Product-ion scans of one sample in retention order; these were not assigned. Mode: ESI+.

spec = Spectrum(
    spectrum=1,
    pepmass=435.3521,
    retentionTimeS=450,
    m_z=np.array([98.9843,116.9912,133.0861,136.1257,253.2056,255.2328,299.9417,317.2400,377.2728,433.2527]),
    intensity=np.array([100,31,10,11,11,10,10,10,20,10])
)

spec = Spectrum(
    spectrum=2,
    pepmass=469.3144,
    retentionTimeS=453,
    m_z=np.array([89.0621,93.0695,97.0665,133.0881,284.2629,411.2049,466.5369,467.2559,467.5266,469.3141]),
    intensity=np.array([4,4,4,5,8,6,20,8,16,100])
)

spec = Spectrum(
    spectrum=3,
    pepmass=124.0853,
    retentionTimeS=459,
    m_z=np.array([123.0911,124.0874,124.1163,124.2295]),
    intensity=np.array([18,100,1,2])
)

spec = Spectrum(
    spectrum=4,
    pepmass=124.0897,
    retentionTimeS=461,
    m_z=np.array([83.0615,106.0661,107.0598,124.0868]),
    intensity=np.array([1,1,2,100])
)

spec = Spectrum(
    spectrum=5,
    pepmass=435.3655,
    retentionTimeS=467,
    m_z=np.array([85.1016,98.9843,116.9945,232.2047,267.1761,317.3159,433.2941,435.3606]),
    intensity=np.array([6,100,5,4,4,5,6,7])
)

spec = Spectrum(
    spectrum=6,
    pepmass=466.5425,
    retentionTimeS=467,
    m_z=np.array([87.0435,99.1180,123.1114,290.0592,290.2673,299.0792,379.9663,405.2918,447.7153,466.5389]),
    intensity=np.array([9,13,11,10,9,8,13,19,8,100])
)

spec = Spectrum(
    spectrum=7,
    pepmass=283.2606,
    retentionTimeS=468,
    m_z=np.array([83.0499,89.0591,95.0867,115.0754,123.1160,135.1186,163.1421,182.1591,191.1800,247.2474]),
    intensity=np.array([55,49,42,42,82,93,60,60,58,100])
)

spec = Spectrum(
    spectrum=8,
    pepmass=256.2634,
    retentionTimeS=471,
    m_z=np.array([83.0878,89.0600,238.2540,241.1320,256.2650]),
    intensity=np.array([4,4,4,3,100])
)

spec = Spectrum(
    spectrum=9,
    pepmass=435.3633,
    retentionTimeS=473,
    m_z=np.array([96.0004,98.9840,103.0501,116.9933,172.0901,213.0059,267.1664,402.1685,433.1074,433.3129]),
    intensity=np.array([10,100,7,16,6,6,12,6,7,8])
)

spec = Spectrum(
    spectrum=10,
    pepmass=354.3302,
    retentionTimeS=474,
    m_z=np.array([75.0247,77.0063,89.0650,113.0752,147.0847,313.2877,331.3013,332.3016,333.3124,354.3252]),
    intensity=np.array([14,26,10,16,17,32,100,27,11,43])
)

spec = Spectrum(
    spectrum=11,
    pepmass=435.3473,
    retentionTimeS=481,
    m_z=np.array([98.9847,99.1120,116.9924,181.9792,185.0019,194.9899,267.1760]),
    intensity=np.array([100,4,9,5,5,6,11])
)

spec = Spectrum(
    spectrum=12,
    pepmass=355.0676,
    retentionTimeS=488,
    m_z=np.array([99.0618,101.0443,131.0876,266.9990,313.2939,314.2879,331.3034,332.3080,349.3098,355.0667]),
    intensity=np.array([13,13,22,19,24,12,100,21,12,15])
)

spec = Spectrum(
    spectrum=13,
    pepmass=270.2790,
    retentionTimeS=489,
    m_z=np.array([81.0702,96.0841,230.1353,270.2816]),
    intensity=np.array([9,6,9,100])
)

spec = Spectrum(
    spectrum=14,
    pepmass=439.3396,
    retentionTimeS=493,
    m_z=np.array([98.9827,155.0096,203.1332,227.2064,234.9832,324.2314,402.1607,425.2112,437.2319,439.3398]),
    intensity=np.array([6,3,3,3,4,3,3,3,6,100])
)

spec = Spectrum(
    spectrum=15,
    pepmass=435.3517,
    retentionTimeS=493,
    m_z=np.array([98.9842,116.9938,267.1701,311.2967]),
    intensity=np.array([100,6,12,6])
)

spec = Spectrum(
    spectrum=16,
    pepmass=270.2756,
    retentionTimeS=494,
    m_z=np.array([97.1067,215.0887,226.2479]),
    intensity=np.array([100,59,51])
)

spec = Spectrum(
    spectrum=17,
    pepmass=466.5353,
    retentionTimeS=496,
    m_z=np.array([97.1023,99.1197,107.0744,133.0837,334.1740,347.2177,418.8261,447.8423,464.7411,466.5384]),
    intensity=np.array([14,7,8,8,6,6,7,6,5,100])
)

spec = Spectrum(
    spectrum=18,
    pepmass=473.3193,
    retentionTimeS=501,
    m_z=np.array([98.9838,147.0150,249.0650,305.1366,361.1942,362.1954,417.2566,418.2606,471.3263,473.3231]),
    intensity=np.array([8,9,17,31,82,22,34,15,18,100])
)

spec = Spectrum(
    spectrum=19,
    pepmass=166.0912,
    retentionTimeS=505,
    m_z=np.array([84.0432,109.0743,124.0602,124.0873,125.0704,142.9694]),
    intensity=np.array([11,7,7,100,10,11])
)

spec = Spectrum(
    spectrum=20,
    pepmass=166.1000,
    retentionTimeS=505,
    m_z=np.array([83.0563,84.0431,94.0253,124.0508,124.0869,125.0673,125.0883,141.8174,166.0970]),
    intensity=np.array([8,5,7,6,100,6,8,7,93])
)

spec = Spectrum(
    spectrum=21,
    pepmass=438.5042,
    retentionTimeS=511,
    m_z=np.array([98.9842,100.9868,138.1297,182.1514,203.1090,203.1335,245.0460,270.3159,423.0692,438.5045]),
    intensity=np.array([39,3,4,4,4,4,5,4,4,100])
)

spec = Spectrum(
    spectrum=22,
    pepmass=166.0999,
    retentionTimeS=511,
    m_z=np.array([124.0857,126.0792,148.0824,149.0672,166.0975]),
    intensity=np.array([50,4,4,5,100])
)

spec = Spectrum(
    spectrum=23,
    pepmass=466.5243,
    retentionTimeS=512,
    m_z=np.array([89.0589,99.0821,116.9943,127.0766,168.0312,168.0560,177.1150,385.7402,421.9575,427.2575]),
    intensity=np.array([100,66,60,79,92,45,70,49,77,49])
)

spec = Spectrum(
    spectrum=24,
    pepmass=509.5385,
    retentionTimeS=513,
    m_z=np.array([86.0982,121.1048,125.1369,133.0870,157.1259,251.1808,284.2950,373.3425,447.4058,491.4222]),
    intensity=np.array([85,91,100,71,79,74,91,94,88,94])
)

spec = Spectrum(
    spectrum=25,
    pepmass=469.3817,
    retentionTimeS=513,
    m_z=np.array([169.0468,191.1463,222.1808,270.3119,465.2061,466.5338,467.2948,467.3239,467.5388,469.3860]),
    intensity=np.array([4,5,4,4,7,58,7,8,46,100])
)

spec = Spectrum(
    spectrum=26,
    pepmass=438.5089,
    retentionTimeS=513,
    m_z=np.array([80.9742,98.9841,100.9876,125.0804,259.1046,277.2157,313.1267,436.2916,436.4288,438.5032]),
    intensity=np.array([3,58,3,4,3,3,3,5,4,100])
)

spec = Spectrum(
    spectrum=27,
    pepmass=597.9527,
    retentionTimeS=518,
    m_z=np.array([81.0309,84.0965,115.1130,173.1582,185.1296,214.1523,310.3068,311.3141,339.3237,595.4299]),
    intensity=np.array([33,24,48,100,25,35,49,35,31,27])
)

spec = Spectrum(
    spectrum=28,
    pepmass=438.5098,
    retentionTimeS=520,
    m_z=np.array([98.9834,116.9952,117.9972,184.8887,187.1471,219.0276,275.8822,335.2081,436.2853,438.5039]),
    intensity=np.array([53,7,4,4,4,4,4,3,5,100])
)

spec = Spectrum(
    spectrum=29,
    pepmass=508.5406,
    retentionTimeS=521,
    m_z=np.array([89.0601,152.0009,192.1141,256.2603,313.7977,339.3325,505.3194,505.8646,506.5795,508.5450]),
    intensity=np.array([3,3,3,9,5,3,3,3,3,100])
)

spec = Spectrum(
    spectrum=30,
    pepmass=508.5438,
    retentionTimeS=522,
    m_z=np.array([87.0244,133.0859,201.1627,206.1994,256.2667,284.3222,293.2323,321.1781,393.7295,508.5488]),
    intensity=np.array([3,4,5,3,17,6,3,4,5,100])
)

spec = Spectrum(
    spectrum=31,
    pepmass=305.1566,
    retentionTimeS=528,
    m_z=np.array([92.0599,184.0845,212.2477,256.8669,259.0475,277.1170,303.0308,303.1890,303.2430,305.1592]),
    intensity=np.array([8,7,9,7,9,8,8,9,12,100])
)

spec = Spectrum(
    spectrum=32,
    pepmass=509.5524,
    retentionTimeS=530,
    m_z=np.array([152.0009,170.1489,256.2612,257.2639,271.2745,284.2655,284.8233,285.2914,329.3113,356.8029]),
    intensity=np.array([38,42,100,72,38,46,58,57,41,41])
)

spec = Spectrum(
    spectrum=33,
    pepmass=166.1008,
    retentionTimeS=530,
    m_z=np.array([84.0434,107.0621,107.0919,121.0650,122.0872,124.0866,125.0857,127.1072,149.0466,166.0969]),
    intensity=np.array([5,3,3,2,3,54,10,3,2,100])
)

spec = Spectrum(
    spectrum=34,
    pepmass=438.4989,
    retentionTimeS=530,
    m_z=np.array([98.9843,99.9890,133.0990,195.9524,227.1836,301.8790,364.8205,389.3477,422.3841,438.5031]),
    intensity=np.array([48,3,3,3,4,3,4,3,4,100])
)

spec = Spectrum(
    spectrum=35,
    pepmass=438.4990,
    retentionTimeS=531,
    m_z=np.array([87.0419,98.9839,221.1369,227.0780,267.1702,342.7308,348.1856,436.0797,438.5053]),
    intensity=np.array([3,66,3,3,7,3,3,3,100])
)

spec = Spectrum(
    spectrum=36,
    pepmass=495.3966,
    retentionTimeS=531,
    m_z=np.array([98.9840,116.9924,151.1159,227.2013,284.8159,372.3678,435.3524,436.3767,492.5564,493.3018]),
    intensity=np.array([100,16,21,19,31,16,25,20,23,21])
)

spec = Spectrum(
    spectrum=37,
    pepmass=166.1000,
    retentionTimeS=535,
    m_z=np.array([84.0442,106.0465,123.9689,124.0869,125.0723,131.0455,148.0888,149.0925,166.0993]),
    intensity=np.array([4,4,4,72,7,4,7,4,100])
)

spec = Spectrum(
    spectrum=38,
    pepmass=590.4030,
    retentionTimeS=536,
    m_z=np.array([101.0781,115.1255,267.1719,273.1867,310.3047,407.7557,471.3096,587.5412,588.8878,590.3986]),
    intensity=np.array([11,11,15,12,27,11,13,27,12,100])
)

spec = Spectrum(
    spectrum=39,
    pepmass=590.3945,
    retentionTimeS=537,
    m_z=np.array([81.0312,233.1716,310.3053,338.3597,350.1370,451.3109,454.9248,587.5476,588.5702,590.3989]),
    intensity=np.array([22,13,24,14,19,14,16,17,18,100])
)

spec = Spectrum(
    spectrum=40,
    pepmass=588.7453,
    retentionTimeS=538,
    m_z=np.array([81.0307,117.0927,146.1121,151.1460,239.2498,266.1845,294.9355,331.2118,447.2962,567.0247]),
    intensity=np.array([69,63,62,65,83,63,63,100,62,77])
)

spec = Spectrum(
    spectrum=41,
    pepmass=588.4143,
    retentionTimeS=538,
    m_z=np.array([117.0878,214.1416,215.1480,229.1625,233.1727,287.1927,310.3071,467.2897,493.8878,503.4221]),
    intensity=np.array([64,32,58,54,100,32,44,30,33,31])
)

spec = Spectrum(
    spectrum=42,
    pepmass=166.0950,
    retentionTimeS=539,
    m_z=np.array([84.0634,119.0834,124.0871,125.0695,148.0877,150.0642,166.0972]),
    intensity=np.array([4,4,79,9,4,5,100])
)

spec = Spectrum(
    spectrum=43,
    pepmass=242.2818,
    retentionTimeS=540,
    m_z=np.array([85.1017,95.0882,155.0601,162.0656,183.0798,226.0888,242.2835]),
    intensity=np.array([14,3,5,4,4,4,100])
)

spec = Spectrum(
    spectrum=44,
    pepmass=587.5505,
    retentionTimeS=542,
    m_z=np.array([99.0803,117.0934,146.1134,175.1336,186.1249,291.1511,531.2563,585.4100,585.4855,587.5518]),
    intensity=np.array([12,13,8,21,16,7,7,11,13,100])
)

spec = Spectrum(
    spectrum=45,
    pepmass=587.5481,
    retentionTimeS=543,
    m_z=np.array([117.0908,149.1334,175.1310,204.1575,206.1216,273.1860,318.1346,496.3113,585.4010,587.5527]),
    intensity=np.array([6,4,12,7,5,5,4,5,6,100])
)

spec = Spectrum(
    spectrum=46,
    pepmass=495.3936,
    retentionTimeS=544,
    m_z=np.array([87.0448,98.9836,253.3139,282.8171,283.1712,302.8206,326.2707,436.8896,490.9081,493.5526]),
    intensity=np.array([10,100,11,10,11,10,11,10,10,10])
)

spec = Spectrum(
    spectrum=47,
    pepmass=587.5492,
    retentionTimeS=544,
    m_z=np.array([80.9494,89.0626,117.0927,164.1508,175.1369,215.1435,233.1764,473.2616,585.4223,587.5538]),
    intensity=np.array([4,4,18,4,11,4,6,4,9,100])
)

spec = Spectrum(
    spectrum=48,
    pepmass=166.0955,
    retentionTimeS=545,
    m_z=np.array([84.0452,107.0568,124.0478,124.0879,125.0760,139.1148,148.0845,166.0964]),
    intensity=np.array([16,7,5,100,7,6,8,98])
)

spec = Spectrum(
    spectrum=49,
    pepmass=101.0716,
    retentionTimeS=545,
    m_z=np.array([100.0757,100.1146,101.0711]),
    intensity=np.array([15,6,100])
)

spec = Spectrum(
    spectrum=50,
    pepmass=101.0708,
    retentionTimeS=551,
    m_z=np.array([100.0764,101.0718,101.5068]),
    intensity=np.array([12,100,5])
)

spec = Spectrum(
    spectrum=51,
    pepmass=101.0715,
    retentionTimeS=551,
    m_z=np.array([100.0772,100.1129,101.0705]),
    intensity=np.array([36,6,100])
)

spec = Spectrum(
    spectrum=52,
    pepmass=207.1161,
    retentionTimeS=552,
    m_z=np.array([124.0874,148.0881,149.0867,150.0655,151.0700,161.0734,165.1120,166.1005,190.0848,191.1210]),
    intensity=np.array([16,82,10,11,8,7,100,29,8,11])
)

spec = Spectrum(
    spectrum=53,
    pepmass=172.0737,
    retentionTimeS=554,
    m_z=np.array([88.0510,112.0475,130.0610,144.0761,172.0733]),
    intensity=np.array([7,6,100,5,33])
)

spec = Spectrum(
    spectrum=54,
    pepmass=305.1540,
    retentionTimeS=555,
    m_z=np.array([195.0612,212.2328,213.1277,213.2391,280.8544,303.1028,303.1429,305.1572]),
    intensity=np.array([5,7,8,5,4,4,13,100])
)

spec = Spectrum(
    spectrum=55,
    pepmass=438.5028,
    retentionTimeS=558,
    m_z=np.array([98.9839,133.0864,230.8952,278.1137,336.3204,379.2200,423.3315,438.5017]),
    intensity=np.array([59,4,3,3,3,3,3,100])
)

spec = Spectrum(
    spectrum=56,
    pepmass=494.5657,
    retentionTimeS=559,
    m_z=np.array([83.0349,85.0976,98.9847,111.1156,326.0063,435.3679,436.3617,437.2205,492.5621,494.5669]),
    intensity=np.array([5,6,17,5,8,11,5,4,7,100])
)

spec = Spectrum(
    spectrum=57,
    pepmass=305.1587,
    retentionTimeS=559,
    m_z=np.array([91.9620,125.0564,159.0975,168.0388,190.0208,203.0903,212.2303,303.1048,305.1567]),
    intensity=np.array([3,3,4,4,3,4,2,3,100])
)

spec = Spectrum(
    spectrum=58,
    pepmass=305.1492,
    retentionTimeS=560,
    m_z=np.array([91.0392,107.1109,147.0067,160.1030,162.9047,212.2320,227.1438,262.8329,288.1073,303.1302]),
    intensity=np.array([73,58,70,80,90,50,63,100,50,53])
)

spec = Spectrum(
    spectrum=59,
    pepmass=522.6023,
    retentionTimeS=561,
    m_z=np.array([90.9789,168.9141,178.0771,188.9067,190.9034,192.1518,262.8356,288.8288,330.2256,522.5974]),
    intensity=np.array([4,5,4,8,42,4,6,4,4,100])
)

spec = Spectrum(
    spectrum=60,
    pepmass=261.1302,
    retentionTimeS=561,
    m_z=np.array([80.9471,162.1254,173.0971,199.0889,201.1425,220.1455,261.1300]),
    intensity=np.array([6,7,7,8,6,9,100])
)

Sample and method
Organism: Homo sapiens
Acquired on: maXis impact HD
Preparation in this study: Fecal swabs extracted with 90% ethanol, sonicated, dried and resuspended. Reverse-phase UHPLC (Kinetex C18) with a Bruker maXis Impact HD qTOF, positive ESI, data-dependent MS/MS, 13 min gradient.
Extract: 90% ethanol-water
Method: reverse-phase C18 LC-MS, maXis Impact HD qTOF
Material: stool (fecal swab)
Dataset: American Gut Phase 1 - Metabolomics
